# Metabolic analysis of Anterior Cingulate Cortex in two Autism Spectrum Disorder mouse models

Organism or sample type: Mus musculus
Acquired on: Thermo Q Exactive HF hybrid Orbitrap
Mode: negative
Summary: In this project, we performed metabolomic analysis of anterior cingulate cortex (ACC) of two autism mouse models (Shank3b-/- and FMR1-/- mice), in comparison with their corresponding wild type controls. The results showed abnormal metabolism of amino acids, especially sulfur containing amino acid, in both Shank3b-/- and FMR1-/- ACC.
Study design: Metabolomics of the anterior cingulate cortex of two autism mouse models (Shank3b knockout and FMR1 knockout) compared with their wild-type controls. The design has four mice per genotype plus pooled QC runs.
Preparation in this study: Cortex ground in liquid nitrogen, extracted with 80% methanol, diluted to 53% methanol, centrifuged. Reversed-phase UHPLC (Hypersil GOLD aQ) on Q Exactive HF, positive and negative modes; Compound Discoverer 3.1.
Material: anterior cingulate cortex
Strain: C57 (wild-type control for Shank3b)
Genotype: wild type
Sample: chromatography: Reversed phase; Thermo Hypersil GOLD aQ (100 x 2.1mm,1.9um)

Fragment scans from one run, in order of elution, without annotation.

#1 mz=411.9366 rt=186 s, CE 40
(59.0140, 100); (235.9743, 69); (234.9754, 24); (101.1391, 12); (274.6949, 12)

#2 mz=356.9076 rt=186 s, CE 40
(59.0141, 100); (302.2979, 71); (88.8771, 49); (135.0315, 42); (266.8046, 40)

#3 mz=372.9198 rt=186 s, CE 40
(59.0140, 100); (115.9206, 24); (236.9747, 22); (208.1460, 22); (252.2308, 21); (70.9788, 18); (88.9945, 15)

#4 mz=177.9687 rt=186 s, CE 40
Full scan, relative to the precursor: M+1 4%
(59.0140, 100)

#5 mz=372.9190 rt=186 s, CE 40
(59.0141, 100); (115.9205, 23); (236.9727, 20); (92.8873, 16)

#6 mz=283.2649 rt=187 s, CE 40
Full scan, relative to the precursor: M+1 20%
(283.2649, 100); (265.2546, 1)

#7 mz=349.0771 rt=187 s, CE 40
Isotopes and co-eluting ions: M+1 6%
(135.0315, 100); (267.0741, 77); (302.2890, 16); (148.3026, 8); (235.4470, 8); (55.4468, 7); (124.6819, 7); (70.3853, 7)

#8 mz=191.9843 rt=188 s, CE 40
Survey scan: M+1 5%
(59.0141, 100); (107.9264, 7)

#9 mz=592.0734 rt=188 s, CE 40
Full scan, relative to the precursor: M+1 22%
(592.0743, 100); (516.7575, 87); (451.8134, 68); (159.0730, 66); (131.0243, 60)

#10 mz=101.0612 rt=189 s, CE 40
(101.0610, 100); (61.9260, 5)

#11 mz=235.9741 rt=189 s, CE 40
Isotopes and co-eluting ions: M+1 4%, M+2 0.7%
(59.0140, 100); (191.9846, 8); (235.9743, 5)

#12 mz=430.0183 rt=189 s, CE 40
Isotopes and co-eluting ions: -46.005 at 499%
(135.0314, 100); (144.0197, 49); (293.7214, 48); (104.8833, 44)

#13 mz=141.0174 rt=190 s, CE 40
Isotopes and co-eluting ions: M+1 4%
(59.0140, 100); (52.7958, 12); (57.2832, 11); (125.1601, 11); (54.1498, 10)

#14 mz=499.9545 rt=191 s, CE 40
(499.9559, 100); (422.9342, 62); (474.5134, 55); (87.0993, 55); (302.3022, 55); (55.0473, 50)

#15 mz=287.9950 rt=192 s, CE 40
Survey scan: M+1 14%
(59.0140, 100); (227.9748, 9); (203.9739, 8)

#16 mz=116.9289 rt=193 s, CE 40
(116.9288, 100); (99.9261, 33); (100.9262, 2)

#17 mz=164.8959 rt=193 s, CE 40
(164.8963, 100); (147.8932, 7); (118.9247, 6); (149.0101, 5); (68.0703, 3); (108.0108, 3)

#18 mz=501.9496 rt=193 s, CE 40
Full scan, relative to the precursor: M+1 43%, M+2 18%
(216.4989, 100); (72.4632, 87); (146.5876, 86); (364.0728, 85); (70.8625, 77)

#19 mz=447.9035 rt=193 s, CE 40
(345.8727, 100); (146.5712, 84); (61.2009, 75); (84.4471, 71)

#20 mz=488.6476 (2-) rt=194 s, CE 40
(328.9133, 100); (236.8444, 90); (756.2079, 86); (163.6919, 84); (954.7699, 84); (503.3331, 77); (337.2694, 76); (182.4995, 70); (112.4902, 70)

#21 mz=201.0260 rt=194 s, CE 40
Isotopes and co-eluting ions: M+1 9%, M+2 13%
(59.0140, 100); (99.9260, 36); (201.0256, 16); (159.8940, 8); (158.8933, 8); (157.0358, 5)

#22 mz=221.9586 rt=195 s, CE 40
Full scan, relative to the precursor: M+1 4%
(59.0140, 100); (177.9683, 56); (79.7814, 10); (69.2831, 9); (52.2248, 9); (129.9046, 9); (76.7169, 9)

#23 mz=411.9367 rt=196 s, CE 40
(59.0139, 100); (235.9743, 60); (234.9771, 18); (107.1479, 13); (105.8638, 10)

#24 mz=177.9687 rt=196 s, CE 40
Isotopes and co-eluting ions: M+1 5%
(59.0140, 100); (90.9238, 5)

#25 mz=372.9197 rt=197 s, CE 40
(59.0139, 100); (302.2803, 24); (202.9640, 22); (214.7689, 22); (174.9346, 21); (198.8192, 21); (101.1398, 19); (115.9214, 19); (70.0239, 18)

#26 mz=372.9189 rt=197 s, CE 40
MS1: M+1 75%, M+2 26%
(59.0139, 100); (236.9734, 40); (115.9208, 21); (232.8545, 19); (366.3791, 16); (291.7627, 16); (267.0055, 14)

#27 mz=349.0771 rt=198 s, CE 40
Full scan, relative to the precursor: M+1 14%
(135.0316, 100); (267.0741, 56); (302.3077, 8); (149.2442, 7)

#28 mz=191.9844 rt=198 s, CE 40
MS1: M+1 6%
(59.0141, 100); (107.9266, 6)

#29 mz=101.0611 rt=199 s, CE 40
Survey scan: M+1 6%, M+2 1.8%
(101.0611, 100); (99.9261, 53); (100.9262, 35); (100.9339, 12)

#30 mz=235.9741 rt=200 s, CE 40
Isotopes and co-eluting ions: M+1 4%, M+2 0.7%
(59.0140, 100); (191.9845, 7); (235.9741, 5)

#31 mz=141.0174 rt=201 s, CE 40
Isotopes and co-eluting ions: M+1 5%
(59.0140, 100); (66.8219, 15); (136.4818, 13)

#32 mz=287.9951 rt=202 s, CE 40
(59.0141, 100); (227.9735, 9); (212.9664, 7); (265.2389, 7); (97.9554, 6); (104.1248, 6)

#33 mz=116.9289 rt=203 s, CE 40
(116.9289, 100); (99.9262, 34); (100.9263, 2)

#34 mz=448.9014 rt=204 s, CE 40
(346.8710, 100); (175.8789, 71); (95.0161, 67); (175.0557, 64)

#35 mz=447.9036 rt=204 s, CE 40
(331.2036, 100); (301.8792, 90); (101.0553, 84); (100.0570, 75)

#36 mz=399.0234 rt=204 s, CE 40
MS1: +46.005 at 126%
(357.0122, 100); (399.0257, 91); (153.9412, 70); (158.0205, 64)

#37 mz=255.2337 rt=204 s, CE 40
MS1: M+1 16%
(255.2338, 100); (237.2236, 1)

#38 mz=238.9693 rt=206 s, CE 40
(59.0140, 100); (116.9289, 73); (194.9065, 54); (142.9253, 20); (176.8953, 9); (220.9031, 7); (117.9289, 6); (211.9461, 5); (61.0182, 4); (195.9065, 4); (152.9321, 4)

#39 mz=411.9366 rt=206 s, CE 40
(59.0140, 100); (235.9743, 66); (234.9762, 24); (281.3044, 12); (95.0166, 11)

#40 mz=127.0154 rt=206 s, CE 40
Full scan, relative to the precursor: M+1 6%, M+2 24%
(60.1745, 100); (66.4192, 96); (55.8878, 85); (76.5368, 85); (95.8996, 81); (53.9688, 79)

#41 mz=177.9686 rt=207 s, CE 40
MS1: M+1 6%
(59.0140, 100); (90.9236, 4)

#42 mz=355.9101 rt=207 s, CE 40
(59.0142, 100); (340.9017, 74); (177.9685, 69); (105.9794, 66); (133.0395, 64)

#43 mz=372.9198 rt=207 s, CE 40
(59.0141, 100); (302.3031, 34); (236.9729, 31); (60.0174, 20); (302.2695, 19); (209.8532, 17); (219.7932, 17)

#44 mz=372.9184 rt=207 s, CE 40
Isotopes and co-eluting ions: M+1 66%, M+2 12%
(59.0140, 100); (174.9340, 37); (236.9738, 24); (73.0694, 15); (194.9592, 14); (68.9107, 14); (67.9777, 14)

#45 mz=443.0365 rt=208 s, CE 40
(135.0315, 100); (267.0726, 68); (383.0172, 29); (245.7400, 22)

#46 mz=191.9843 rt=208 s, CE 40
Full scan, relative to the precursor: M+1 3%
(59.0140, 100); (107.9267, 8)

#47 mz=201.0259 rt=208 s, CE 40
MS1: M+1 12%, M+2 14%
(59.0140, 100); (99.9261, 42); (201.0263, 15); (158.8942, 11); (159.8943, 9); (157.0359, 6)

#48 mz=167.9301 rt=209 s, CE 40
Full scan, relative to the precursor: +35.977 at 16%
(71.3963, 100); (51.9440, 97); (60.4310, 97); (51.8719, 92)

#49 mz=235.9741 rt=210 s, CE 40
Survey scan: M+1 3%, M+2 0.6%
(59.0140, 100); (191.9845, 8); (235.9740, 5)

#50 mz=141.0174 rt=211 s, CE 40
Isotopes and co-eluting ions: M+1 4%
(59.0139, 100); (58.8930, 9); (71.9297, 9); (129.9062, 8)

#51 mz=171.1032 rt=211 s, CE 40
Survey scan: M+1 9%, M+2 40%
(171.1032, 100); (127.1136, 12)

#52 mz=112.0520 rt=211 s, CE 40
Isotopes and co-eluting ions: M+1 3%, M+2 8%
(112.0520, 100); (65.7769, 3); (65.4783, 2); (67.9741, 2); (74.6369, 2)

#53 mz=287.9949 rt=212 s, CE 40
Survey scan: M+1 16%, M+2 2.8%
(59.0140, 100); (227.9734, 8); (122.0431, 7); (265.0347, 7); (164.9430, 6)

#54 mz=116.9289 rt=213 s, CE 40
(116.9288, 100); (99.9261, 33); (100.9263, 2)

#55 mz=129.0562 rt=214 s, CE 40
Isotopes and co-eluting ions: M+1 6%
(78.3168, 100)

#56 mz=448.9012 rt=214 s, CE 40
(109.6264, 100); (135.0185, 97); (114.1725, 97); (101.7378, 96); (114.5626, 92); (183.3096, 90); (83.4764, 89); (100.1591, 86); (66.6497, 86); (125.6181, 86)

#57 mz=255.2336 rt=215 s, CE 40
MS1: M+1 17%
(255.2336, 100); (122.0762, 1)

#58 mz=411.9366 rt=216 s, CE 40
(59.0140, 100); (235.9744, 70); (234.9761, 25); (302.2949, 18); (101.1347, 13); (95.9703, 12); (99.1118, 11)

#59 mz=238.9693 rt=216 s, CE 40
(59.0141, 100); (116.9289, 63); (194.9065, 49); (142.9250, 17); (176.8953, 11); (220.9025, 8); (238.9695, 6); (211.9462, 5); (195.9065, 4)

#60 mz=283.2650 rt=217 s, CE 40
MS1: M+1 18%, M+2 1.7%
(283.2649, 100); (150.0429, 1)

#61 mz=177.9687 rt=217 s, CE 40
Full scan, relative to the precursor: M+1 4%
(59.0140, 100); (91.9315, 4)

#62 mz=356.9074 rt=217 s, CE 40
(59.0141, 100); (302.2962, 49); (68.1590, 41); (51.8481, 40); (50.2528, 39); (66.8814, 38)

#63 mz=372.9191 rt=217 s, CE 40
(59.0140, 100); (236.9710, 41); (174.9350, 33); (184.9284, 21); (128.1506, 20); (202.9683, 19); (115.9211, 19); (101.1354, 18); (83.9867, 18); (110.9286, 16); (59.9680, 16)
